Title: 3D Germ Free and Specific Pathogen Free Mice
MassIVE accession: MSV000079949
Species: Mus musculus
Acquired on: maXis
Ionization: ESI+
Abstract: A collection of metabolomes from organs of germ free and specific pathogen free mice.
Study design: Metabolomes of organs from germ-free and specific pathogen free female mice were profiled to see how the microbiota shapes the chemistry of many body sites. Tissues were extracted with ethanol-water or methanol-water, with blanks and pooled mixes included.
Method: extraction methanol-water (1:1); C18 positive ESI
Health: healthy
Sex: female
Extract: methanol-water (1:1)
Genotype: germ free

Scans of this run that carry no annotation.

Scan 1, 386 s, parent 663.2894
97.071 8
98.990 9
101.075 8
104.128 10
111.123 8
121.104 8
123.089 8
142.947 8
147.114 8
155.014 33
173.024 18
189.086 8
193.023 8
195.203 8
201.239 10
211.036 14
215.148 8
234.975 8
235.248 9
246.234 9
250.160 9
253.105 9
270.003 8
291.009 10
292.042 8
310.005 8
315.175 8
321.156 8
337.275 100
338.275 26
341.147 8
369.235 8
460.224 8
479.220 8
531.152 9
641.355 9

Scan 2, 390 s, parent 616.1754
116.074 9
162.944 9
163.091 9
167.093 10
187.077 8
211.126 10
239.788 9
243.140 8
291.194 10
296.270 8
299.292 12
304.146 10
309.120 8
311.269 11
356.123 9
424.308 8
430.060 12
442.382 9
444.969 9
445.231 8
447.177 8
457.240 17
469.209 10
483.084 8
486.191 9
496.170 8
499.088 9
504.298 11
553.122 9
557.163 18
558.172 9
568.174 8
613.021 9
614.173 28
614.410 8
616.172 100

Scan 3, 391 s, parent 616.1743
104.114 9
121.104 8
154.940 9
162.077 7
184.074 7
209.002 12
227.106 7
233.288 9
245.080 7
248.052 10
254.007 6
254.993 8
261.038 10
265.055 8
288.162 7
295.227 7
311.260 7
312.189 7
323.276 7
325.140 6
326.253 12
336.004 8
447.170 8
447.207 8
448.173 8
449.176 8
465.204 8
518.239 6
521.270 8
527.219 11
537.156 7
555.176 7
557.159 34
558.163 11
596.206 6
616.172 100

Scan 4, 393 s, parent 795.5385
122.039 15
158.096 12
184.074 14
198.972 12
229.153 10
239.129 13
256.089 10
266.974 16
311.304 14
352.071 14
361.257 12
365.094 13
412.652 13
442.339 13
445.237 13
451.187 11
473.199 10
500.353 10
525.221 12
527.227 10
528.232 12
531.266 13
544.330 12
562.237 13
582.294 10
587.303 11
640.242 13
648.968 12
662.176 10
703.450 10
706.205 12
747.412 11
785.972 12
791.582 11
793.916 12
795.543 100

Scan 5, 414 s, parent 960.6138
129.107 2
198.055 2
265.256 2
308.298 3
339.290 25
340.293 7
405.313 2
462.089 2
462.300 12
462.358 3
463.296 6
480.307 100
480.391 2
481.033 2
481.310 28
482.316 6
496.330 2
518.316 2
522.347 3
523.364 2
659.419 2

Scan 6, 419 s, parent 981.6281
104.113 23
105.118 5
337.285 6
379.993 4
454.111 5
480.362 7
481.339 4
485.271 7
485.330 4
488.281 5
496.334 11
498.273 4
501.268 5
502.290 7
502.323 7
503.335 6
518.303 5
519.159 5
522.357 8
523.363 11
532.638 5
541.331 4
544.193 5
544.337 100
544.476 5
545.342 25
545.410 8
546.337 7
547.361 4
560.311 6
574.280 4
607.370 8
618.275 6
760.345 4
838.876 4
910.606 5

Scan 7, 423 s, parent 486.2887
85.108 11
95.094 13
98.991 23
99.087 10
101.094 12
113.006 9
114.140 10
120.968 10
136.939 9
137.135 9
143.149 9
146.000 9
150.948 8
155.012 18
156.019 9
173.025 10
176.997 16
181.162 9
192.155 9
239.236 14
247.063 9
275.269 11
293.178 11
309.180 9
311.112 8
312.256 8
313.273 100
314.278 40
314.322 10
315.289 17
327.277 8
425.258 13
443.260 15
445.271 14
445.783 10
463.226 9

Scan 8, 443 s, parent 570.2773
104.116 10
123.045 12
124.940 12
127.069 14
156.038 13
171.123 11
179.857 9
184.078 38
198.979 10
227.208 11
242.297 13
246.149 10
253.115 10
311.986 16
321.249 11
341.308 16
342.095 13
391.329 11
410.319 11
412.864 10
416.332 15
425.291 13
437.516 11
453.734 14
456.202 12
465.233 100
466.229 10
483.241 49
484.264 25
489.304 11
495.241 16
496.312 12
499.754 14
512.324 10
556.377 16
570.276 12

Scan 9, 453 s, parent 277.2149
77.051 5
87.103 12
91.060 8
93.045 11
105.076 9
107.054 10
117.078 15
121.033 21
122.049 6
128.072 12
149.027 100
149.100 9
149.890 7
153.071 13
159.082 11
166.095 7
178.080 24
178.141 14
180.927 9
189.067 10
191.089 13
201.048 9
203.084 12
214.996 6
261.105 9

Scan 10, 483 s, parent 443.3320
95.094 11
124.048 10
125.098 7
130.824 10
132.107 12
135.004 5
142.956 10
155.007 9
197.079 11
205.138 10
205.198 10
211.027 10
213.155 11
229.193 6
282.832 6
283.206 5
283.307 13
335.163 9
337.204 6
343.298 6
352.728 7
367.088 9
377.269 12
378.266 7
381.295 20
382.297 12
399.272 7
441.240 10
441.301 8
443.333 100

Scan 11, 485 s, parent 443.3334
104.124 8
105.079 14
123.085 10
151.148 11
157.021 10
188.003 12
199.007 9
208.150 7
209.132 7
219.105 12
222.985 11
240.111 6
243.217 9
253.033 6
253.064 4
259.143 9
275.156 9
296.300 7
331.704 15
338.204 11
353.285 10
354.115 10
383.367 7
386.464 8
395.338 11
399.217 10
403.223 6
404.665 8
410.887 6
425.344 5
441.404 12
443.334 100

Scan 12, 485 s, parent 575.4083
97.109 15
131.006 12
161.137 16
164.926 10
177.111 12
184.072 12
189.007 9
223.095 10
229.199 9
232.076 9
233.076 14
253.099 11
307.104 12
310.201 10
343.191 11
377.254 11
378.282 10
397.337 13
401.263 10
401.380 9
403.230 11
434.991 10
435.365 9
452.350 9
453.217 9
456.049 10
462.272 9
489.295 26
490.293 10
493.234 10
509.246 13
510.341 9
548.676 9
573.351 20
573.417 9
575.410 100

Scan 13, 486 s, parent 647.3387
86.104 7
117.097 10
127.153 7
132.106 12
144.068 9
225.231 7
226.960 10
231.129 7
255.120 7
257.061 11
291.078 7
291.225 20
293.160 10
293.207 12
295.109 11
300.910 7
321.220 8
321.298 10
322.304 9
323.200 8
335.210 8
336.215 8
349.275 10
375.245 7
377.259 19
377.310 16
378.264 10
378.275 6
393.222 6
397.213 7
401.272 7
463.220 8
475.299 7
592.228 7
644.368 7
647.339 100

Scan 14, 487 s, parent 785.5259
97.909 4
179.068 5
184.076 13
191.008 7
213.045 5
221.009 5
277.134 4
304.281 6
337.203 7
339.233 4
355.395 4
377.267 13
378.271 10
393.230 10
393.260 4
402.831 4
403.266 4
410.181 5
413.024 5
416.218 5
425.261 4
427.283 5
427.375 5
429.132 5
429.210 6
431.053 4
431.170 4
431.252 100
431.326 5
432.255 33
433.265 17
433.347 7
434.265 8
435.225 15
502.476 4
707.358 4

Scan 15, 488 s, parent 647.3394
111.087 13
117.041 10
130.122 11
132.107 10
143.016 8
155.027 11
157.093 10
172.060 10
176.817 12
211.192 8
243.102 12
291.210 8
291.237 11
293.103 10
293.169 11
293.205 25
294.121 8
295.121 9
298.824 10
303.200 9
313.265 11
321.234 8
335.163 9
347.193 28
348.197 8
353.120 9
377.265 24
382.181 9
437.228 10
469.376 10
471.376 10
482.153 14
484.334 10
527.395 18
557.337 10
647.338 100

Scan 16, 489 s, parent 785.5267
86.103 10
113.002 11
134.985 9
179.071 9
184.076 51
185.144 10
191.007 9
197.076 9
199.102 8
203.779 10
216.924 8
282.802 9
308.247 9
325.270 9
337.259 9
379.307 9
393.230 9
428.314 9
431.250 100
432.254 54
433.222 10
435.249 12
435.315 9
439.226 12
444.395 10
455.225 8
463.294 11
481.264 9
486.248 10
492.338 9
538.413 10
613.277 9
667.461 13
735.382 10
767.591 10
781.771 11

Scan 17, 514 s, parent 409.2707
94.995 11
97.079 13
105.077 8
107.091 12
111.123 13
113.007 100
115.010 13
121.113 13
139.137 12
145.106 8
159.082 7
159.120 8
169.026 23
189.163 12
207.144 9
221.175 8
236.093 12
239.121 8
242.136 8
245.165 13
251.164 8
264.263 12
265.272 10
295.169 11
304.230 8
314.787 8
316.316 18
318.136 7
323.187 10
333.194 7
345.202 9
370.252 11
371.259 8
407.223 13
407.268 10
407.353 10

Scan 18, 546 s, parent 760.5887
140.965 15
155.183 15
184.076 100
185.077 28
207.019 13
224.019 16
227.067 14
244.303 12
247.112 23
248.118 15
249.165 15
250.176 15
253.105 17
264.305 15
311.168 13
333.274 17
367.324 13
377.316 20
417.294 12
421.365 13
435.327 13
467.282 12
473.265 17
496.338 14
503.039 14
537.391 19
538.388 14
555.491 13
574.856 13
582.353 13
619.601 13
621.613 13
650.850 15
651.499 14
676.940 13
693.355 12

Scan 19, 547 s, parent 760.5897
60.997 16
90.988 15
101.099 11
153.093 12
184.076 100
185.073 13
185.103 13
227.130 16
235.169 12
241.225 13
242.287 11
243.285 13
247.116 21
291.265 13
308.261 13
311.172 12
338.275 16
341.125 11
361.216 11
371.290 14
373.265 15
377.258 11
393.199 13
425.283 11
427.153 13
447.341 12
451.302 11
457.246 12
457.289 14
472.249 14
616.500 12
619.680 12
647.497 13
702.324 13
718.473 11
757.480 20

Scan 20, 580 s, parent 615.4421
87.052 12
114.070 10
129.163 11
133.089 13
140.955 11
142.949 10
161.137 11
177.076 12
185.125 10
197.113 11
207.105 11
213.066 14
215.128 14
220.183 10
250.972 13
264.851 12
285.127 12
286.835 12
302.060 11
303.063 12
315.306 17
316.207 10
322.916 10
329.157 11
331.147 10
351.256 11
355.152 12
357.156 14
420.778 14
431.389 12
463.141 11
499.395 10
529.459 16
559.495 11
613.470 13
615.445 100

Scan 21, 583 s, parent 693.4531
118.094 8
181.104 9
183.067 8
184.078 11
186.124 10
189.168 9
190.914 10
198.083 9
209.118 9
211.096 13
216.135 11
250.868 11
262.183 9
274.145 8
284.818 8
287.141 8
311.309 12
321.153 9
349.206 17
367.218 9
371.171 9
437.223 10
438.213 8
455.235 11
463.363 10
491.898 9
505.356 36
506.348 22
507.406 9
519.377 8
599.486 8
690.459 8
691.097 11
691.379 9
691.454 10
693.454 100

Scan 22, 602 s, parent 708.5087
111.050 11
155.108 10
184.076 45
186.078 12
256.876 11
279.040 10
315.189 10
349.261 10
363.187 10
367.282 11
371.170 12
376.891 10
377.261 10
409.328 10
437.228 12
439.204 16
445.854 12
495.267 41
496.265 18
525.012 10
551.329 71
552.329 46
554.356 14
600.899 11
604.378 10
607.385 64
608.387 52
608.493 18
609.410 12
663.451 100
664.455 41
665.454 17
687.473 12
689.189 10
705.480 21
705.683 10

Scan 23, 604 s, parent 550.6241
94.071 11
120.095 11
133.092 14
142.954 14
153.168 13
166.100 11
214.180 11
218.131 13
245.108 13
257.147 11
264.267 11
265.025 12
265.142 11
268.261 12
275.115 11
276.932 11
279.292 13
283.176 11
304.017 12
313.275 13
321.202 16
321.230 12
337.032 11
343.147 11
345.171 14
372.154 14
405.228 15
435.418 12
451.217 13
481.271 11
511.018 12
534.537 12
547.432 10
548.237 11
548.507 11
550.621 100

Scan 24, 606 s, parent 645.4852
140.074 12
165.023 13
177.110 9
178.977 11
199.107 13
205.106 11
219.090 9
249.129 10
287.076 9
291.233 9
305.211 10
305.284 11
328.777 11
335.257 18
336.219 9
338.150 11
338.907 11
339.181 11
340.783 12
371.178 10
372.143 10
389.332 12
415.233 11
419.305 9
461.250 13
476.256 8
480.391 11
530.336 11
560.471 15
565.527 12
573.459 10
588.537 12
589.372 9
616.460 13
642.401 11
645.492 100

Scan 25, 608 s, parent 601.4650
78.995 8
99.129 13
109.034 11
138.914 12
140.072 12
179.005 11
184.074 12
184.898 11
189.075 15
201.149 10
213.112 10
233.966 13
245.068 13
251.026 11
255.061 13
258.820 10
267.085 12
279.114 11
284.818 9
313.111 11
313.283 11
317.165 9
329.200 12
372.233 11
382.205 9
387.278 9
429.298 10
433.339 9
509.125 14
528.339 8
534.378 12
544.772 8
582.201 11
598.477 11
599.385 9
601.463 100

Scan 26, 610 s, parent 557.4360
87.051 7
89.068 11
111.127 10
123.125 7
131.038 7
142.092 9
143.039 9
177.110 10
235.111 10
264.880 8
265.100 8
293.171 8
305.180 10
309.204 8
311.275 10
313.058 8
324.231 9
327.198 9
329.218 9
331.161 8
338.143 7
357.129 7
357.166 8
387.179 10
389.059 9
415.238 7
433.728 9
512.503 8
521.389 8
530.067 7
541.390 8
554.277 7
554.315 8
555.373 11
555.521 8
557.435 100

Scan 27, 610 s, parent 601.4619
89.064 19
127.149 10
133.105 13
137.072 14
147.008 13
153.095 14
161.134 10
163.076 11
178.053 13
220.998 13
243.118 12
249.127 11
259.130 14
267.104 10
284.820 14
285.812 12
312.158 11
321.249 15
328.205 13
337.201 10
347.206 13
353.240 11
396.180 12
411.076 11
431.239 19
431.404 10
433.268 10
434.009 10
461.468 11
463.388 11
466.925 10
477.360 10
543.452 11
599.454 25
599.560 10
601.467 100

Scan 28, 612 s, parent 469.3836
48.903 7
64.068 5
95.094 8
107.058 8
107.972 5
109.038 6
136.122 6
149.064 5
163.149 7
165.125 5
166.108 5
169.033 7
175.001 7
182.132 10
185.890 7
205.101 5
219.184 8
224.177 5
239.019 6
249.187 6
251.063 5
275.192 5
295.162 7
297.102 6
300.989 5
325.058 5
338.952 5
342.213 6
353.050 6
385.195 5
393.191 6
411.008 5
421.112 7
466.248 5
467.227 7
469.384 100

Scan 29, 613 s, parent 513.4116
97.107 8
115.078 8
124.093 8
175.066 9
179.039 8
209.051 6
209.080 7
225.835 11
227.076 8
228.228 6
233.079 8
236.102 6
256.166 8
256.262 9
264.153 6
265.243 6
268.848 7
284.811 6
290.797 6
311.126 8
312.885 6
319.182 6
329.117 9
337.813 8
350.168 7
351.229 7
361.299 7
371.156 6
386.265 6
402.401 8
426.247 7
453.806 7
469.346 6
477.419 9
480.937 6
513.411 100

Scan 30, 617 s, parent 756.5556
87.055 6
97.087 8
127.099 7
157.135 7
184.076 9
197.123 8
211.100 5
233.167 6
261.166 8
261.207 6
279.950 7
300.072 5
309.120 6
342.771 10
355.072 5
361.230 5
364.092 6
371.166 6
378.246 5
417.337 7
422.294 6
451.255 6
475.259 6
529.082 6
529.251 5
551.327 5
551.364 8
555.269 5
561.375 5
581.522 6
596.497 5
607.388 6
612.493 8
629.578 6
663.450 5
756.560 100

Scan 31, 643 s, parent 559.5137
89.066 11
101.095 13
135.124 12
148.981 14
163.004 12
203.073 12
207.164 13
218.111 12
234.903 11
236.136 10
257.010 11
269.083 12
276.922 10
280.157 12
285.818 10
302.180 10
308.184 11
321.890 11
344.186 10
351.158 15
354.193 10
371.243 10
423.288 10
458.289 10
470.307 11
470.406 10
477.212 12
492.695 16
493.057 12
515.325 10
521.052 13
556.422 13
557.361 16
557.497 10
557.583 10
559.513 100

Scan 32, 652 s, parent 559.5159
139.076 4
158.977 3
176.073 3
184.071 3
191.024 3
217.082 3
232.236 3
237.108 4
241.101 4
258.127 3
264.854 3
282.284 4
298.965 4
316.157 3
326.799 4
332.186 3
334.869 3
336.114 3
353.225 3
366.738 5
375.184 3
383.321 3
390.252 4
393.278 4
417.513 3
425.156 4
440.657 4
444.953 3
483.399 3
499.554 4
501.324 3
515.377 3
516.320 3
557.459 5
557.559 3
559.515 100

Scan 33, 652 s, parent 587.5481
87.053 6
124.098 6
175.082 5
176.062 6
184.890 6
191.101 5
209.092 11
211.762 8
219.076 6
223.889 6
227.136 8
232.076 6
247.211 5
275.087 5
283.217 5
284.285 5
295.190 5
311.028 4
325.230 5
329.020 4
355.231 5
388.170 5
399.273 7
421.242 5
461.200 4
472.431 6
480.292 6
515.307 5
541.455 4
541.506 5
542.492 4
544.447 4
585.385 6
585.479 6
585.492 6
587.544 100

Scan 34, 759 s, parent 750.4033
131.040 5
178.879 5
200.118 6
216.971 5
219.005 5
235.053 5
245.006 5
274.875 5
339.142 5
378.877 5
396.908 5
398.903 6
408.296 7
412.843 5
469.018 5
475.217 5
478.851 5
509.865 5
537.779 5
548.447 5
701.465 5
706.925 5
707.475 7
709.104 4
709.379 100
710.382 41
711.382 55
712.377 21
712.480 5
712.576 4
713.385 8
729.399 6
730.473 5
747.296 5
747.560 5
748.450 5

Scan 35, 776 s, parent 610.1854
147.070 25
149.049 22
221.086 27
225.039 18
239.095 38
248.287 19
267.000 33
270.317 15
281.054 18
282.317 86
283.318 34
284.275 15
284.316 19
285.011 99
287.009 19
295.094 14
299.065 49
301.058 18
309.313 14
322.166 14
345.998 14
353.113 14
355.070 100
356.070 29
359.028 15
399.137 17
400.991 25
415.039 17
419.991 20
477.333 14
489.051 17
520.575 29
522.590 16
539.606 18
608.443 19
608.674 24

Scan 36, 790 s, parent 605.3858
90.986 10
96.927 8
115.081 7
135.009 5
176.073 7
200.950 6
201.966 4
202.896 7
216.925 6
218.921 5
226.222 6
226.958 6
268.267 4
272.250 7
282.314 10
283.325 6
343.223 4
369.211 10
429.049 4
440.309 4
481.659 7
491.287 5
520.594 5
526.356 5
536.750 5
537.397 100
537.555 5
537.828 4
538.399 40
539.300 5
539.402 9
539.451 7
589.377 4
602.425 5
603.323 4
603.399 10

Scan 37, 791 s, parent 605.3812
101.110 3
107.974 4
124.942 6
128.958 4
158.972 5
176.168 3
200.851 4
200.956 11
220.992 3
226.954 4
240.263 4
277.003 3
320.968 5
325.991 4
336.924 3
340.242 5
343.225 4
344.766 4
369.211 4
402.816 5
435.150 4
441.852 5
452.457 4
453.807 5
469.080 4
471.050 4
481.343 4
536.356 4
537.394 100
537.507 5
538.398 39
539.398 13
539.570 3
540.115 4
599.445 5
603.400 10

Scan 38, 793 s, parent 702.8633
90.982 7
113.110 7
158.970 11
185.098 6
186.067 6
188.079 5
189.089 8
190.100 5
192.023 7
206.139 9
224.013 11
226.954 100
227.959 6
228.971 6
234.892 5
274.879 8
279.297 5
284.161 7
294.936 19
297.839 7
353.899 8
354.890 5
355.160 9
362.926 22
371.160 8
381.106 8
430.917 12
434.876 7
445.100 5
480.132 6
498.903 5
504.887 8
537.393 10
538.381 6
542.529 6
635.901 5

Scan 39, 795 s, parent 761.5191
124.042 48
140.069 11
153.858 9
158.968 12
184.077 43
206.090 10
216.924 24
226.954 15
231.915 10
242.288 19
247.118 100
247.179 15
248.120 38
248.995 8
249.133 9
276.876 11
353.912 14
354.904 10
367.324 11
385.273 8
420.789 8
439.776 10
537.396 33
538.391 15
539.388 9
544.854 8
574.336 11
577.513 14
591.754 8
601.909 9
619.598 11
670.175 8
672.106 9
691.649 11
710.677 10
743.679 10

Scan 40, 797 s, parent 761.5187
77.063 6
124.042 8
125.009 7
137.139 6
183.842 7
184.079 6
187.104 6
200.127 8
221.169 6
242.289 10
244.096 6
247.119 100
248.120 14
249.160 6
303.913 6
306.888 7
323.293 5
328.821 6
341.304 7
428.308 6
501.016 6
518.627 7
536.193 6
537.389 18
537.520 8
538.395 19
538.484 9
543.231 6
574.483 7
619.593 19
619.629 7
619.697 7
620.608 6
620.672 6
621.599 6
645.691 6

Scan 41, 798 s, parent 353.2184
79.060 7
107.069 11
108.075 6
124.093 7
125.091 8
136.075 11
147.095 7
148.090 73
149.076 9
149.093 6
150.060 9
172.091 6
173.073 7
184.079 8
189.116 19
190.096 8
191.078 6
200.878 6
201.163 8
213.921 8
214.111 7
215.089 6
216.783 7
220.879 8
221.902 6
229.093 9
230.140 100
231.122 9
231.147 12
246.095 6
250.864 7
254.147 6
255.139 6
272.146 6
295.157 8
318.280 9
